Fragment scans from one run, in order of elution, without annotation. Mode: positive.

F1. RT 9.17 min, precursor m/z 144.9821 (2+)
(121.966,100.0)|(103.955,4.0)|(100.112,12.5)|(89.060,4.0)|(86.060,10.4)|(62.929,14.2)|(58.065,7.3)|(57.070,4.0)

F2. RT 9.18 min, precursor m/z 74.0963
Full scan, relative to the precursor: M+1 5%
(74.096,100.0)|(74.060,1.2)

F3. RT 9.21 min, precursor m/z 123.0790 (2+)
(123.080,100.0)|(96.044,8.7)|(95.085,11.8)|(95.049,1.9)|(82.053,63.7)|(81.070,27.0)|(80.049,27.2)|(79.054,2.1)|(67.054,8.1)

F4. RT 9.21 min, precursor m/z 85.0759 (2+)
(97.712,1.6)|(93.920,1.8)|(89.576,1.6)|(85.076,100.0)|(68.050,22.7)|(67.054,2.6)|(58.528,1.5)|(58.065,13.8)|(54.434,1.3)|(53.596,1.5)|(53.003,1.3)|(50.868,1.2)

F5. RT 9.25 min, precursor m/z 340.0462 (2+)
(322.249,19.8)|(281.842,17.0)|(263.090,18.0)|(252.539,16.4)|(136.062,100.0)|(110.172,16.8)|(109.101,18.1)|(95.086,17.7)|(84.089,23.1)|(83.086,22.4)|(81.070,16.9)|(71.086,17.2)|(69.070,76.3)|(57.034,20.0)

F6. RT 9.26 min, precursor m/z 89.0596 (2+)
(109.905,2.9)|(106.996,2.8)|(97.163,2.5)|(93.623,2.8)|(89.060,100.0)|(74.652,2.4)|(72.044,12.7)|(71.433,2.5)|(71.068,4.2)|(64.923,2.5)|(63.904,2.3)|(59.418,2.7)|(58.029,14.0)|(52.879,2.7)

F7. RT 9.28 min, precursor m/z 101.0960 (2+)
(60.045,5.7)|(59.061,30.1)|(59.049,5.3)|(57.070,100.0)|(55.055,27.1)|(53.003,6.6)

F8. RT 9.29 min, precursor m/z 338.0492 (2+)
(192.068,19.9)|(183.084,31.7)|(182.081,15.7)|(177.074,84.9)|(176.071,56.7)|(174.058,47.9)|(163.042,61.9)|(162.039,100.0)|(160.043,28.9)|(155.090,10.3)|(133.065,26.6)|(117.036,16.0)|(116.033,38.5)|(91.054,10.6)

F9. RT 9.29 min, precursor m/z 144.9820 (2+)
(121.966,100.0)|(103.955,3.6)|(100.112,9.2)|(89.060,3.9)|(86.060,8.0)|(62.929,14.1)|(58.065,5.0)|(57.070,3.8)

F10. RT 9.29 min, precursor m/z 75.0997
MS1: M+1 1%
(75.100,100.0)|(58.029,0.9)

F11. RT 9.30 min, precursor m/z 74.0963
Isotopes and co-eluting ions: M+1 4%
(74.096,100.0)|(74.060,1.1)

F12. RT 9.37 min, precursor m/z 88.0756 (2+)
(88.076,100.0)|(72.998,3.1)|(71.049,2.6)|(70.065,42.0)|(60.081,1.7)

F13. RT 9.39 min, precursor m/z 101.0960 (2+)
(60.045,5.1)|(59.061,33.1)|(59.049,5.6)|(57.070,100.0)|(55.055,26.4)|(53.003,5.6)

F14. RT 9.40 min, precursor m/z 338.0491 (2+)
(250.090,15.9)|(183.084,63.7)|(182.081,51.2)|(177.074,85.8)|(176.070,60.7)|(174.058,100.0)|(163.042,37.2)|(162.039,80.0)|(160.043,18.2)|(154.086,33.3)|(133.065,18.8)|(116.033,19.1)|(84.081,34.0)|(71.037,14.9)

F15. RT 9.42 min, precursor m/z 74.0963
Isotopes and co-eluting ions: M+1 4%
(74.096,100.0)|(74.060,1.6)

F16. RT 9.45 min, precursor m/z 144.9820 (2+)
(121.966,100.0)|(103.955,4.4)|(100.112,4.6)|(86.060,3.7)|(62.929,15.0)

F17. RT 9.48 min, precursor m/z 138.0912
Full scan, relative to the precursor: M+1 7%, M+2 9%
(138.091,100.0)|(121.101,0.6)|(96.044,0.5)

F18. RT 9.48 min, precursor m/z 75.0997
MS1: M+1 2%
(75.100,100.0)|(58.029,0.9)

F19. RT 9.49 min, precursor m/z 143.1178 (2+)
(143.118,100.0)|(125.107,22.1)|(102.091,2.8)|(100.076,1.3)|(98.096,3.9)|(96.081,2.7)|(86.096,1.9)|(85.065,1.6)|(84.081,3.8)|(72.081,4.8)|(71.060,6.7)|(59.061,3.9)|(58.065,1.5)|(55.055,1.5)

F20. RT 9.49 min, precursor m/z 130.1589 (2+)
(130.159,100.0)|(112.076,76.6)|(95.049,18.4)|(94.065,6.1)|(89.060,30.8)|(88.112,8.9)|(88.076,5.7)|(84.081,26.7)|(74.096,15.3)|(71.049,7.1)|(70.065,39.7)|(69.070,58.6)|(67.054,19.3)|(57.070,10.1)

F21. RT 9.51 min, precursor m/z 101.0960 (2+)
(60.045,5.0)|(59.061,23.0)|(59.049,4.4)|(57.070,100.0)|(55.055,26.4)|(53.003,5.3)

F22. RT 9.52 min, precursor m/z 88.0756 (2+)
(88.076,100.0)|(72.998,3.1)|(71.049,3.4)|(70.065,43.6)|(60.081,1.6)|(60.045,1.9)|(56.050,1.4)|(53.039,1.3)

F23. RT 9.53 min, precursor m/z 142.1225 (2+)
(142.123,38.5)|(114.091,14.1)|(101.096,6.9)|(100.087,16.5)|(100.051,9.1)|(98.096,8.9)|(97.065,16.7)|(83.085,10.3)|(83.049,12.0)|(69.070,8.3)|(60.045,9.2)|(59.061,5.8)|(57.070,100.0)|(55.055,48.1)

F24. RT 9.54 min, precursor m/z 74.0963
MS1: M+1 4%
(74.096,100.0)|(74.060,1.7)

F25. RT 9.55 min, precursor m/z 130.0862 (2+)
(130.086,100.0)|(112.076,69.7)|(95.049,18.9)|(94.065,6.6)|(89.060,32.7)|(88.112,10.2)|(88.076,5.0)|(84.081,22.9)|(74.096,13.9)|(71.049,5.1)|(70.065,39.1)|(69.070,55.3)|(67.054,17.6)|(57.070,10.1)

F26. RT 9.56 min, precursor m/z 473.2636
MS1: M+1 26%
(59.061,100.0)

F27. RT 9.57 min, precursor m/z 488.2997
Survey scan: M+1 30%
(74.096,100.0)

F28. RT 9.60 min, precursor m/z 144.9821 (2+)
(121.966,100.0)|(103.955,4.0)|(100.112,4.6)|(86.060,3.1)|(62.929,13.5)

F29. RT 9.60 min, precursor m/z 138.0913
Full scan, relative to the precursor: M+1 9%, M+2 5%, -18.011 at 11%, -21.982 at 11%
(138.128,3.8)|(138.091,100.0)|(138.055,1.5)|(138.018,0.7)

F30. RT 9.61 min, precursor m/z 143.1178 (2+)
(143.118,100.0)|(125.107,20.8)|(102.091,1.6)|(98.096,2.6)|(96.081,3.4)|(86.096,2.3)|(85.065,1.2)|(84.081,4.4)|(72.081,5.0)|(71.060,5.3)|(59.061,4.0)|(58.073,1.2)|(58.065,1.2)|(55.054,1.2)

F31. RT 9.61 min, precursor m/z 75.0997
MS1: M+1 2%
(75.100,100.0)|(58.029,1.1)

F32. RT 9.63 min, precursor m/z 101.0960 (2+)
(60.045,6.5)|(59.061,36.5)|(59.049,5.0)|(57.070,100.0)|(55.055,26.4)|(53.003,6.0)

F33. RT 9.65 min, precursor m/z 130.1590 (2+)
(130.159,100.0)|(112.076,28.6)|(95.049,8.5)|(89.060,32.8)|(88.112,10.8)|(88.076,2.6)|(86.006,4.2)|(84.081,6.8)|(74.096,14.1)|(71.049,3.6)|(70.065,18.1)|(69.070,19.4)|(67.054,5.8)|(57.070,11.4)

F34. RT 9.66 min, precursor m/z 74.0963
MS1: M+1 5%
(74.096,100.0)|(74.060,1.4)

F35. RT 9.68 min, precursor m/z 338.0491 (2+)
(183.084,100.0)|(182.081,97.5)|(174.059,50.4)|(162.039,21.3)|(154.086,31.0)|(96.995,26.8)|(95.085,56.3)|(84.081,31.3)|(81.070,63.5)|(69.070,46.6)|(67.054,45.2)|(59.061,26.9)|(57.070,20.4)|(55.055,22.3)

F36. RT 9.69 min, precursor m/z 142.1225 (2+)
(142.123,24.3)|(114.091,52.0)|(101.096,7.4)|(100.087,8.7)|(98.096,8.5)|(97.065,22.2)|(96.081,8.0)|(83.085,9.8)|(83.049,7.3)|(79.054,6.7)|(69.070,10.0)|(60.045,9.2)|(57.070,100.0)|(55.055,45.3)

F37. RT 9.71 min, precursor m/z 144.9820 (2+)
(121.966,100.0)|(103.955,4.5)|(100.112,4.0)|(62.929,14.4)

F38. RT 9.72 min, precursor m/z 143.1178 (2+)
(143.118,100.0)|(125.107,23.4)|(102.091,2.2)|(100.076,1.1)|(98.096,2.2)|(96.081,3.4)|(86.096,2.2)|(85.065,1.2)|(84.081,4.1)|(72.081,4.7)|(71.060,5.9)|(59.061,4.3)|(57.070,1.0)|(55.054,1.0)

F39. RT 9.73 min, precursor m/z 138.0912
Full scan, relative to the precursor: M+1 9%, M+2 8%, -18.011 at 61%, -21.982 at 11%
(138.091,100.0)|(96.081,0.5)|(96.044,0.7)

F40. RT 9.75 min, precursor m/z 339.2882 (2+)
(146.063,25.7)|(121.101,31.7)|(120.081,71.9)|(109.101,28.8)|(104.053,44.5)|(97.101,56.8)|(95.086,60.6)|(83.085,86.3)|(81.070,52.6)|(69.070,100.0)|(67.054,36.2)|(57.070,38.6)|(57.034,47.1)|(55.055,43.6)

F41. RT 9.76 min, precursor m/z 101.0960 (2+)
(60.045,4.9)|(59.061,19.7)|(59.049,6.5)|(57.070,100.0)|(55.055,27.2)|(53.003,5.7)

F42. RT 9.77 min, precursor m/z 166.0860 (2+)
(166.086,3.4)|(131.049,3.2)|(124.087,7.1)|(120.081,100.0)|(103.054,3.5)

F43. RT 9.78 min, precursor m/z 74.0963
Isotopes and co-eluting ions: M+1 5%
(74.096,100.0)|(74.060,1.3)

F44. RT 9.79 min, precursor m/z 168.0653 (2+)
(168.065,70.7)|(150.055,100.0)|(122.060,10.7)|(94.065,4.8)

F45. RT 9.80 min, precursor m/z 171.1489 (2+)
(171.149,71.2)|(153.139,3.3)|(153.074,100.0)|(135.063,17.2)|(112.095,6.7)|(89.071,48.7)|(83.085,9.3)|(72.081,4.3)|(72.044,29.4)

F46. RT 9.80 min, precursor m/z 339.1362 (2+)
(166.086,38.6)|(146.063,35.7)|(136.062,29.4)|(120.081,100.0)|(104.053,69.0)|(98.060,21.1)|(97.101,19.7)|(95.085,19.3)|(83.085,29.1)|(81.070,19.2)|(69.070,34.5)|(61.011,16.1)|(57.034,16.0)|(55.055,16.0)

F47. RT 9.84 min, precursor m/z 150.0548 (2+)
(168.065,8.6)|(150.055,100.0)|(135.104,1.0)|(122.096,0.9)|(122.060,20.1)|(106.065,8.3)|(104.053,1.4)|(94.065,25.0)|(67.054,5.3)|(56.050,1.1)|(53.039,0.8)

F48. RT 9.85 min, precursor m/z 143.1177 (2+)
(143.118,100.0)|(125.107,24.1)|(102.091,2.2)|(100.112,1.1)|(98.096,1.9)|(96.081,3.8)|(86.096,2.0)|(85.065,1.8)|(84.081,3.9)|(72.081,4.5)|(71.060,5.2)|(59.061,4.3)|(58.065,1.2)|(55.055,1.1)

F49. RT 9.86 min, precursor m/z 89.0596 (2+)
(102.423,2.6)|(95.674,2.8)|(89.060,100.0)|(85.845,2.8)|(85.767,2.3)|(72.971,2.8)|(72.044,11.6)|(71.069,3.5)|(66.179,2.2)|(62.773,2.2)|(59.515,2.2)|(58.029,18.8)|(56.221,2.5)|(52.214,2.1)

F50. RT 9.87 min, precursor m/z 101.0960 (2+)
(60.045,4.4)|(59.061,15.4)|(59.049,5.6)|(57.070,100.0)|(55.055,26.0)|(53.003,6.3)

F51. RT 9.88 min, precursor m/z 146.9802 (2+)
(123.964,100.0)|(105.954,3.9)|(64.927,14.8)

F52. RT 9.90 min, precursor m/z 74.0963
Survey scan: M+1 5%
(74.096,100.0)|(74.060,1.7)

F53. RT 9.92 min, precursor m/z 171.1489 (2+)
(171.149,39.2)|(153.074,100.0)|(135.063,17.0)|(112.095,3.8)|(110.096,3.7)|(89.071,27.0)|(83.086,5.1)|(72.044,17.9)

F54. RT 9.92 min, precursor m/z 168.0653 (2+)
(168.066,63.7)|(150.055,100.0)|(122.060,10.8)|(94.065,4.2)

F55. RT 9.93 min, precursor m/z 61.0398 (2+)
(61.040,100.0)

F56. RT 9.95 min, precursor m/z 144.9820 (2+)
(121.966,100.0)|(103.955,3.6)|(62.929,14.8)

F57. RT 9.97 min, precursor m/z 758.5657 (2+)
(184.073,100.0)|(125.000,5.1)|(86.096,12.2)

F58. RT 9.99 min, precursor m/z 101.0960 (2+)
(60.045,4.7)|(59.061,15.5)|(59.049,4.8)|(57.070,100.0)|(55.055,25.1)|(53.003,6.6)

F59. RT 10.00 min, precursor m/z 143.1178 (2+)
(143.118,100.0)|(125.107,24.2)|(102.091,2.4)|(100.112,1.2)|(98.096,1.9)|(96.081,3.7)|(86.096,1.8)|(85.065,1.2)|(84.081,3.7)|(72.081,5.3)|(71.060,6.9)|(59.061,4.8)|(58.073,1.1)|(55.054,1.4)

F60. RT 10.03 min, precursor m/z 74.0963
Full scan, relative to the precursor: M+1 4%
(74.096,100.0)|(74.060,1.8)

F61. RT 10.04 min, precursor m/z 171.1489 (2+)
(171.149,27.2)|(153.074,100.0)|(135.063,16.8)|(89.071,18.5)|(83.085,3.5)|(72.044,12.1)

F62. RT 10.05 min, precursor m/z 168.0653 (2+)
(168.065,60.1)|(150.055,100.0)|(122.060,11.2)|(94.065,5.3)

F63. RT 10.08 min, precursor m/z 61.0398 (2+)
(61.040,100.0)

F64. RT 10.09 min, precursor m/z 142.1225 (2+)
(142.123,22.9)|(114.091,18.9)|(101.096,7.2)|(100.087,9.1)|(100.051,8.6)|(98.096,6.4)|(97.065,16.5)|(83.085,12.0)|(83.049,4.5)|(69.070,5.2)|(60.045,9.5)|(59.061,6.3)|(57.070,100.0)|(55.055,44.3)

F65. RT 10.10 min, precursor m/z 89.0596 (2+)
(108.298,3.0)|(102.603,3.0)|(100.196,2.6)|(96.939,2.7)|(89.060,100.0)|(80.957,2.4)|(72.081,2.6)|(72.044,4.6)|(71.069,3.0)|(66.971,2.9)|(58.548,2.4)|(58.029,11.8)|(54.859,2.5)|(50.236,2.6)

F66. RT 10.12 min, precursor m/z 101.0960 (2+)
(60.045,4.8)|(59.061,16.1)|(59.049,3.9)|(57.070,100.0)|(55.055,25.9)|(53.003,6.0)

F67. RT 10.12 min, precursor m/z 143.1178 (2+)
(143.118,100.0)|(125.107,26.2)|(102.091,2.8)|(98.096,1.2)|(96.081,3.8)|(86.096,1.2)|(85.065,1.3)|(84.081,3.8)|(72.081,4.3)|(71.060,6.8)|(59.061,4.7)|(58.065,1.0)|(57.070,1.0)|(55.055,1.2)

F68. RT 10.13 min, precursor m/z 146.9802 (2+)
(123.964,100.0)|(105.954,4.5)|(64.927,14.3)

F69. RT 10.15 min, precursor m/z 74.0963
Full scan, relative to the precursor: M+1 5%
(74.096,100.0)|(74.060,1.7)

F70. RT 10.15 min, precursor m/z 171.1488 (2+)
(171.149,21.3)|(153.074,100.0)|(135.063,20.4)|(89.071,14.5)|(72.044,9.4)

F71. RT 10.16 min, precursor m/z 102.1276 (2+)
(102.128,100.0)|(74.096,11.2)|(74.060,1.4)|(72.081,1.7)|(61.040,1.5)|(60.081,1.6)|(60.045,1.1)|(58.073,1.8)|(58.065,4.8)|(57.070,5.6)

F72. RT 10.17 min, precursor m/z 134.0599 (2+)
(134.060,100.0)|(123.964,15.7)|(106.065,5.3)|(106.032,7.5)|(105.045,2.2)|(95.049,2.1)|(91.623,1.6)|(88.076,0.8)|(88.021,0.7)|(79.054,5.6)|(72.081,0.6)|(72.044,5.1)|(64.927,18.6)

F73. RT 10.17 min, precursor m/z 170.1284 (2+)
(152.071,100.0)|(134.060,19.0)

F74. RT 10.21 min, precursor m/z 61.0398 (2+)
(61.040,100.0)

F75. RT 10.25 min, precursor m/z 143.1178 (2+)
(143.118,100.0)|(125.107,23.8)|(102.091,2.4)|(98.096,1.1)|(96.081,3.7)|(86.096,1.5)|(85.065,1.1)|(84.081,3.9)|(72.081,3.9)|(71.060,4.9)|(59.061,4.4)|(58.073,1.1)|(57.070,1.0)|(55.055,1.2)

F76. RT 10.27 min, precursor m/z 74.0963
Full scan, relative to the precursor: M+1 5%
(74.096,100.0)|(74.060,2.0)

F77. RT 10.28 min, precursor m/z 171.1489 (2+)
(171.149,31.9)|(153.074,100.0)|(135.063,18.8)|(89.071,19.8)|(83.085,3.6)|(72.044,13.7)

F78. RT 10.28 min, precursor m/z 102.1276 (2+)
(102.128,100.0)|(91.624,0.6)|(74.096,11.4)|(74.060,1.4)|(72.081,1.7)|(61.040,2.5)|(60.081,1.8)|(60.045,1.2)|(59.073,2.4)|(59.061,0.5)|(58.073,2.2)|(58.065,5.7)|(57.070,6.1)|(56.058,0.8)

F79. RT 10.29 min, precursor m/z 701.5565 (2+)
(184.073,100.0)|(125.000,5.2)|(86.096,11.9)

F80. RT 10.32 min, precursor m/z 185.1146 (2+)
(185.115,100.0)|(167.154,74.1)|(126.128,24.8)|(126.111,18.0)|(126.003,27.7)|(125.000,48.6)|(100.112,58.4)|(87.100,93.0)|(86.096,10.8)|(72.081,15.6)|(68.050,24.6)|(61.084,13.4)|(60.081,11.6)|(59.061,32.4)

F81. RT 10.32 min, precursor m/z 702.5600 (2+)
(185.077,10.5)|(184.073,100.0)|(125.000,5.3)|(86.096,11.9)

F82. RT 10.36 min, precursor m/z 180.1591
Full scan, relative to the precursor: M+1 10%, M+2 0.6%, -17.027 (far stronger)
(162.091,82.1)|(154.917,58.4)|(152.071,63.4)|(142.988,54.3)|(137.107,100.0)|(127.022,54.3)|(125.049,51.6)|(121.064,54.2)|(116.139,49.3)|(88.039,84.5)|(56.890,50.8)

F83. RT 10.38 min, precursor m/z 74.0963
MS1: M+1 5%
(74.096,100.0)|(74.060,2.3)

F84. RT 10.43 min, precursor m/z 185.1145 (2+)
(185.115,100.0)|(167.154,94.0)|(141.138,12.1)|(126.128,31.5)|(126.111,21.9)|(126.003,13.7)|(125.000,25.9)|(100.112,73.7)|(91.622,17.3)|(87.100,50.0)|(86.096,11.2)|(72.081,14.0)|(68.050,36.9)|(59.061,34.9)

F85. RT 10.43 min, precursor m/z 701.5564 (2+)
(184.073,100.0)|(125.000,5.3)|(86.096,12.1)

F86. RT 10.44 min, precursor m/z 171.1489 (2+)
(171.149,32.3)|(153.074,100.0)|(135.063,18.2)|(89.071,20.9)|(83.085,4.2)|(72.044,14.3)

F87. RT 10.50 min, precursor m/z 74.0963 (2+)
(74.096,100.0)|(74.060,2.6)

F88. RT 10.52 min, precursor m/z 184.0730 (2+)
(184.073,100.0)|(125.107,43.0)|(125.000,37.8)|(113.107,2.2)|(98.984,1.6)|(96.081,4.1)|(86.096,53.4)|(84.081,8.2)|(72.081,2.4)|(60.081,11.5)|(59.061,2.4)

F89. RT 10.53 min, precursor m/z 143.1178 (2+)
(143.118,100.0)|(125.107,24.2)|(102.091,3.0)|(98.096,0.8)|(96.081,3.7)|(86.096,1.2)|(85.065,1.3)|(84.081,3.0)|(72.081,4.0)|(71.060,6.3)|(59.061,4.8)|(58.073,1.2)|(58.065,0.9)|(55.055,1.1)

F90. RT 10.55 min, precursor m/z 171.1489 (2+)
(171.149,30.9)|(153.074,100.0)|(135.063,17.5)|(112.095,3.0)|(89.071,18.7)|(83.085,4.0)|(72.044,13.0)

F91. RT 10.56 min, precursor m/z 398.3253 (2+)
(398.326,5.2)|(144.102,3.0)|(85.028,100.0)|(60.081,10.6)

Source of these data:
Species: Mus musculus
Acquired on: Thermo Exactive Plus Orbitrap
This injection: time: 9 h; treatment: cystine starvation plus LPS; material: bone marrow-derived macrophages; genotype: wild type; method: HILIC, positive mode; chromatography: HILIC; XBridge BEH Amide (150 x 2.1mm, 2.5um)
Dataset: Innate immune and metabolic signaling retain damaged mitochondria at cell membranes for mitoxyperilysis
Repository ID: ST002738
